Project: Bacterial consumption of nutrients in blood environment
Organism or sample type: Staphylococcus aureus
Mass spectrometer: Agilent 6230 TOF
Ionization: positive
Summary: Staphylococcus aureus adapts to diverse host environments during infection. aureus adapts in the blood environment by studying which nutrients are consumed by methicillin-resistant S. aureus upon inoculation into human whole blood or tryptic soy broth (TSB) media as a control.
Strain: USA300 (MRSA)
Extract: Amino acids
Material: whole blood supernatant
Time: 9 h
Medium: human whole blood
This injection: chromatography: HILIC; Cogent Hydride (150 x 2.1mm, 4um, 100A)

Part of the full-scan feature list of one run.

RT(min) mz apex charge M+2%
12.45 167.015 6.6e4 - -
12.45 172.028 5.4e4 2 -
12.45 149.074 3.9e4 - -
12.47 151.072 3.7e4 - -
12.52 228.097 5.0e4 - -
12.75 112.081 8.7e4 - -
12.75 89.105 3.9e4 - -
12.84 252.982 5.0e4 - -
12.84 133.585 4.2e4 - -
12.84 266.165 4.0e4 - -
12.84 369.066 3.8e4 - -
12.87 189.175 5.4e4 - -
12.89 103.123 1.3e5 - -
12.89 311.024 8.7e4 1 -
12.89 292.012 5.1e4 - -
12.89 352.051 4.7e4 - -
12.89 250.986 4.6e4 - -
12.90 309.028 7.7e4 - -
12.90 294.009 4.9e4 - -
12.92 188.178 3.0e5 - -
12.92 245.118 4.9e4 - -
12.94 208.060 5.7e4 - -
12.99 189.164 6.4e4 - -
12.99 167.069 4.8e4 - -
13.00 269.106 5.1e4 - -
13.02 221.116 4.8e4 - -
13.04 179.071 3.6e5 - -
13.04 195.066 1.3e5 - -
13.04 72.081 1.2e5 - -
13.04 199.031 6.3e4 - -
13.04 239.114 4.4e4 1 -
13.05 207.066 4.3e5 - -
13.05 149.020 1.3e5 - -
13.05 158.005 4.4e4 - -
13.07 241.109 5.4e4 - -
13.09 141.107 6.2e4 - -
13.19 146.166 5.2e5 1 -
13.22 160.181 1.7e5 1 -
13.22 75.078 7.6e4 - -
13.24 287.247 7.7e4 1 -
13.32 133.133 4.2e5 - -
13.39 296.309 4.4e4 1 -
13.45 203.225 4.6e4 1 -
13.87 269.110 4.9e4 - -
15.13 269.110 4.3e4 - -
15.60 61.008 3.9e4 - -
15.72 127.031 4.1e4 - -
16.03 241.100 3.8e4 - -
17.23 269.112 4.5e4 1 -
17.70 269.113 5.0e4 - -
17.77 106.086 8.5e4 - -
18.27 269.108 6.8e4 - -
18.55 127.032 3.7e4 - -
18.57 231.107 3.7e4 - -
19.23 269.114 5.8e4 - -
20.46 106.086 8.8e4 - -
20.75 269.114 5.8e4 - -
23.11 269.116 5.2e4 - -
23.38 269.116 4.8e4 - -
23.79 295.157 4.3e4 - -
